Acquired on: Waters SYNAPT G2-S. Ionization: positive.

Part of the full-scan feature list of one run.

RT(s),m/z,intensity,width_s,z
61,192.102,1.7e3,13,-
61,181.108,8.3e2,21,-
61,299.102,7.0e2,7,-
61,167.118,6.4e2,21,-
61,207.114,6.1e2,5,-
61,277.118,5.7e2,11,-
61,758.217,5.7e2,11,-
62,163.087,1.1e3,26,-
62,141.102,7.4e2,25,-
62,279.095,6.1e2,13,-
63,209.092,7.8e2,22,-
63,243.065,7.3e2,14,-
63,135.092,7.0e2,19,-
63,143.031,6.7e2,7,-
63,151.086,6.6e2,27,-
63,171.114,5.7e2,29,-
63,170.117,5.4e2,30,-
63,158.095,4.4e2,6,-
63,111.044,4.2e2,14,-
64,125.047,1.6e3,13,-
64,283.074,7.1e2,21,-
65,375.256,1.2e3,22,-
65,200.164,1.0e3,37,-
65,369.115,9.1e2,9,-
65,175.048,6.3e2,14,-
65,172.040,5.6e2,16,-
65,245.077,5.5e2,12,-
65,271.096,5.2e2,16,-
65,201.126,4.7e2,26,-
65,296.125,4.2e2,8,-
67,160.097,2.2e3,15,-
67,327.140,2.1e3,6,-
67,282.119,2.1e3,20,-
67,112.087,1.5e3,25,-
67,413.212,1.3e3,7,-
67,136.087,1.1e3,25,-
67,190.159,1.1e3,8,-
67,113.071,9.2e2,17,-
67,429.187,8.2e2,6,-
67,142.097,7.9e2,22,-
67,324.121,7.2e2,17,-
67,293.155,7.1e2,5,-
67,473.083,6.6e2,7,-
67,331.171,4.2e2,11,-
67,309.087,4.2e2,14,-
68,134.060,2.2e3,12,-
68,294.110,1.8e3,19,-
68,182.081,1.6e3,26,-
68,268.094,1.5e3,14,-
68,150.077,1.5e3,21,-
68,357.151,1.3e3,12,-
68,308.130,1.3e3,7,-
68,287.146,1.2e3,28,-
68,240.122,1.2e3,31,-
68,224.092,1.1e3,36,-
68,306.132,1.1e3,15,-
68,265.079,9.1e2,7,-
68,313.131,9.0e2,14,-
68,146.071,8.4e2,16,-
68,373.126,8.2e2,10,-
68,209.165,7.7e2,11,-
68,319.105,7.2e2,19,-
68,339.105,7.0e2,7,-
68,290.136,6.8e2,14,-
68,371.148,5.6e2,7,-
68,253.061,5.6e2,7,-
68,106.065,4.9e2,23,-
68,246.061,4.7e2,7,-
68,302.197,4.2e2,11,-
69,317.038,2.3e3,7,-
69,212.126,2.3e3,24,-
69,308.146,2.1e3,20,-
69,228.063,1.7e3,19,-
69,557.067,1.7e3,14,1
69,280.152,1.5e3,20,-
69,427.172,1.4e3,19,-
69,280.094,1.4e3,18,-
69,254.102,1.3e3,20,-
69,197.092,1.2e3,11,-
69,345.166,1.2e3,5,-
69,260.126,1.1e3,20,-
69,259.096,1.1e3,20,-
69,175.087,1.0e3,37,-
69,282.107,9.3e2,8,-
69,351.103,8.9e2,9,-
69,308.125,8.5e2,22,-
69,190.134,8.0e2,26,-
69,258.132,6.1e2,12,-
69,230.102,5.9e2,16,-
69,183.076,5.8e2,8,-
69,172.109,5.5e2,15,-
69,265.155,5.2e2,23,-
69,155.118,5.0e2,14,-
69,141.139,5.0e2,5,-
69,413.145,4.5e2,7,-
70,170.081,2.1e3,24,-
70,292.152,2.0e3,20,-
70,411.197,1.6e3,19,-
70,237.135,1.5e3,19,-
70,179.081,1.3e3,24,-
70,195.076,1.2e3,21,-
70,335.100,1.1e3,18,-
70,355.172,9.4e2,11,-
70,315.140,8.5e2,7,-
70,365.157,8.5e2,11,-
70,198.075,8.2e2,17,-
70,214.107,8.2e2,35,-
70,249.126,8.1e2,8,-
70,371.074,7.8e2,15,-
70,350.085,7.3e2,16,-
70,380.096,7.2e2,7,-
70,243.135,7.0e2,31,-
70,290.100,6.9e2,22,-
70,193.072,6.6e2,16,-
70,333.124,6.2e2,11,-
70,331.127,6.2e2,9,-
70,231.171,6.2e2,20,-
70,229.133,6.0e2,6,-
70,325.142,6.0e2,8,-
70,283.114,5.3e2,8,-
70,177.139,4.7e2,5,-
70,241.096,4.6e2,13,-
71,373.183,1.1e3,13,-
71,256.117,8.1e2,16,-
71,317.154,6.5e2,16,-
71,193.097,5.7e2,25,-
71,389.157,5.4e2,11,-
71,110.034,5.2e2,5,-
71,304.137,5.1e2,11,-
71,203.081,4.1e2,11,-
72,299.160,1.4e3,18,-
72,387.162,1.3e3,19,-
72,227.103,1.1e3,11,-
72,327.177,1.1e3,7,-
72,239.102,9.8e2,22,-
72,304.060,6.2e2,16,-
72,353.119,6.1e2,13,-
72,292.061,5.0e2,7,-
72,455.203,4.1e2,10,-
73,355.100,2.0e3,18,-
73,172.097,1.6e3,20,-
73,120.056,1.6e3,10,-
73,228.123,1.3e3,27,-
73,134.071,1.2e3,15,-
73,230.079,1.1e3,20,-
73,403.136,8.9e2,17,-
73,212.091,8.8e2,37,-
73,272.093,8.5e2,22,-
73,467.060,8.3e2,19,-
73,290.118,7.7e2,14,-
73,412.201,6.9e2,16,-
73,126.066,6.8e2,22,-
73,139.038,6.7e2,24,-
73,373.146,6.2e2,10,-
73,234.113,6.1e2,20,-
73,365.106,6.1e2,13,-
73,345.151,5.9e2,14,-
73,268.115,5.9e2,13,-
73,158.081,5.7e2,22,-
73,322.020,5.4e2,11,-
73,178.098,5.4e2,17,-
73,254.138,5.1e2,6,-
73,238.128,4.7e2,7,-
73,326.102,4.1e2,10,-
74,282.110,1.9e3,15,-
74,267.078,1.4e3,17,-
74,156.084,1.4e3,7,-
74,180.088,1.3e3,20,-
74,195.149,1.3e3,16,-
74,285.075,1.2e3,12,-
74,272.112,1.2e3,20,-
74,301.126,1.2e3,16,-
74,285.133,9.6e2,12,-
74,439.100,9.3e2,4,-
74,228.099,9.0e2,18,-
74,294.133,7.9e2,20,-
74,273.094,6.4e2,10,-
74,426.158,5.8e2,16,-
74,241.118,5.6e2,24,-
74,300.085,5.3e2,9,-
74,276.125,5.2e2,17,-
74,282.132,4.7e2,7,-
74,254.124,4.3e2,13,-
74,367.134,4.2e2,7,-
74,288.083,4.2e2,12,-
74,231.112,4.1e2,16,-
75,284.110,2.1e3,18,1
75,122.024,2.0e3,18,-
75,187.123,1.6e3,8,-
75,242.102,1.3e3,21,-
75,325.089,1.3e3,16,-
75,358.147,1.1e3,15,-
75,157.097,8.7e2,26,-
75,231.081,6.5e2,8,-
75,244.095,5.7e2,15,-
75,323.108,5.3e2,14,-
75,327.192,5.0e2,10,-
76,270.077,1.8e3,19,-
76,170.093,1.3e3,18,-
76,397.146,1.3e3,8,-
76,212.103,1.2e3,13,-
76,226.069,1.1e3,18,-
76,252.085,1.0e3,9,-
76,455.167,6.3e2,14,-
76,283.051,6.2e2,7,-
76,322.127,5.9e2,20,-
76,309.129,5.2e2,13,-
76,155.106,5.2e2,20,-
76,111.092,4.3e2,13,-
77,305.087,2.3e3,17,1
77,541.094,1.2e3,14,-
77,283.107,1.1e3,13,-
77,262.107,8.3e2,21,-
77,315.104,7.5e2,19,-
77,281.174,5.0e2,9,-
77,222.112,4.6e2,10,-
77,250.107,4.4e2,10,-
78,321.059,2.3e3,11,-
78,255.074,2.2e3,6,-
78,225.122,8.6e2,27,-
78,229.119,8.4e2,27,-
78,143.082,8.2e2,17,-
78,308.085,8.0e2,10,-
78,321.168,7.7e2,11,-
78,310.145,7.1e2,17,-
78,228.102,7.0e2,22,-
78,234.084,6.6e2,12,-
78,401.121,6.5e2,15,-
78,227.116,6.5e2,9,-
78,211.131,6.0e2,9,-
78,249.110,5.8e2,24,-
78,110.071,5.8e2,5,-
78,116.070,4.5e2,31,-
78,251.114,4.1e2,8,-
78,245.152,4.1e2,14,-
79,425.156,2.2e3,16,-
79,297.167,2.1e3,15,-
79,267.138,1.9e3,18,-
79,293.136,1.9e3,18,-
79,295.151,1.5e3,20,-
79,310.077,1.5e3,30,-
79,173.092,1.5e3,10,-
79,270.095,1.2e3,14,-
79,413.119,1.2e3,19,-
79,246.112,1.1e3,22,-
79,309.167,1.1e3,18,-
79,227.101,9.8e2,17,-
79,249.134,8.8e2,16,-
79,284.092,8.7e2,16,-
79,168.077,8.7e2,12,-
79,279.093,8.5e2,30,-
79,262.110,8.3e2,8,-
79,149.096,8.2e2,29,-
79,205.098,7.9e2,22,-
79,359.167,7.8e2,16,-
79,152.082,7.7e2,22,-
79,479.070,7.6e2,5,-
79,200.091,7.5e2,20,-
79,367.207,6.7e2,8,-
79,325.141,6.6e2,4,-
79,192.065,6.0e2,8,-
79,249.124,5.6e2,14,-
79,451.084,5.4e2,11,-
79,288.122,5.1e2,7,-
79,445.112,5.0e2,19,-
79,136.113,4.7e2,12,-
79,253.142,4.5e2,12,-
80,329.156,1.8e3,19,-
80,186.087,1.8e3,10,-
80,210.076,1.7e3,9,-
80,119.035,1.6e3,10,-
80,211.108,1.6e3,9,-
80,197.103,1.4e3,15,-
80,249.069,1.4e3,19,-
80,180.138,1.2e3,21,-
80,324.059,1.2e3,11,-
80,238.106,1.2e3,11,-
80,172.133,1.1e3,8,-
80,123.079,1.0e3,14,-
80,236.094,1.0e3,9,-
80,240.085,9.9e2,9,-
80,439.229,8.4e2,21,-
80,235.148,8.3e2,12,-
80,134.027,8.1e2,22,-
80,251.139,7.8e2,11,-
80,439.192,7.6e2,18,-
80,154.061,7.5e2,29,-
80,260.186,7.4e2,28,-
80,148.076,7.3e2,14,-
80,328.120,6.9e2,10,-
80,330.227,6.6e2,22,-
80,133.076,6.4e2,10,-
80,111.044,5.7e2,12,-
80,292.059,5.6e2,8,-
80,339.121,5.4e2,14,-
80,275.100,5.4e2,10,-
80,165.054,5.2e2,12,-
80,233.152,4.3e2,16,-
81,257.113,1.7e3,12,-
81,244.118,1.6e3,22,-
81,138.055,1.2e3,18,-
81,279.157,1.1e3,15,-
81,212.164,1.1e3,15,-
81,287.142,1.1e3,4,-
81,245.127,1.1e3,16,-
81,194.129,9.4e2,12,-
81,208.133,9.3e2,28,-
81,250.143,9.3e2,29,-
81,283.113,9.2e2,6,-
81,216.064,8.5e2,20,-
81,200.106,8.1e2,14,-
81,239.105,7.9e2,16,-
81,332.115,7.8e2,16,-
81,216.102,7.3e2,10,-
81,219.114,7.2e2,24,-
81,148.112,7.0e2,16,-
81,178.122,6.9e2,12,-
81,215.104,6.9e2,14,-
81,311.125,6.7e2,23,-
81,234.096,6.6e2,8,-
81,394.149,6.4e2,5,-
81,226.180,6.4e2,8,-
81,140.034,6.1e2,14,-
81,269.136,6.0e2,8,-
81,175.122,5.9e2,5,-
81,128.082,5.7e2,22,-
81,119.085,5.6e2,22,-
81,455.200,5.5e2,7,-
81,180.065,5.3e2,15,-
81,211.144,5.2e2,11,-
81,215.139,5.2e2,13,-
81,208.108,5.1e2,12,-
81,254.137,4.8e2,5,-
81,222.149,4.4e2,7,-
81,274.128,4.1e2,12,-
83,127.039,2.0e3,26,-
83,419.133,1.4e3,17,-
83,192.138,1.4e3,9,-
83,305.303,1.1e3,19,-
83,143.030,1.1e3,7,-
83,239.175,9.0e2,9,-
83,514.533,7.1e2,51,-
83,175.148,7.0e2,20,-
83,159.007,6.7e2,6,-
83,328.211,6.6e2,10,-
83,174.091,6.4e2,13,-
83,236.090,5.7e2,8,-
83,167.106,5.4e2,14,-
83,152.034,4.8e2,13,-
83,237.184,4.7e2,11,-
84,151.123,1.7e3,8,-
84,309.110,1.1e3,24,-
84,248.128,9.3e2,6,-
84,207.149,9.1e2,7,-
84,207.115,8.9e2,12,-
84,158.118,8.4e2,6,-
84,283.073,7.9e2,15,-
84,147.044,6.8e2,13,-
84,189.127,6.7e2,12,-
84,213.105,6.3e2,9,-
84,223.095,5.7e2,19,-
84,205.134,5.3e2,17,-
84,365.101,4.8e2,21,-
85,437.161,1.4e3,16,-
85,127.123,5.5e2,8,-
86,123.044,1.5e3,28,-
86,114.091,1.3e3,5,-
86,458.470,6.1e2,17,-
86,191.120,5.3e2,8,-
87,193.159,5.7e2,5,-
88,132.102,1.6e3,7,-
88,522.353,9.5e2,8,-
90,146.117,1.0e3,7,-
90,267.101,6.6e2,17,-
90,273.111,4.1e2,11,-
91,137.107,8.2e2,13,-
91,384.115,7.6e2,26,1
91,147.092,6.5e2,10,-
91,122.047,6.3e2,19,-
92,610.183,5.8e2,20,-
93,482.358,9.5e2,6,1
93,115.062,7.3e2,15,-
93,497.342,5.2e2,9,-
94,384.273,1.2e3,17,1
95,194.154,6.6e2,4,-
95,245.094,4.9e2,7,-
96,150.077,1.7e3,16,-
96,188.073,1.5e3,21,-
96,135.092,7.2e2,6,-
97,164.107,9.1e2,7,-
97,289.046,5.4e2,24,-
97,126.055,4.1e2,14,-
99,193.133,2.3e3,7,-
99,185.067,8.8e2,18,-
99,106.028,8.1e2,19,-
99,331.070,7.0e2,18,-
100,149.071,2.1e3,7,-
100,397.070,9.3e2,24,-
100,159.091,7.0e2,9,-
100,248.149,5.7e2,9,-
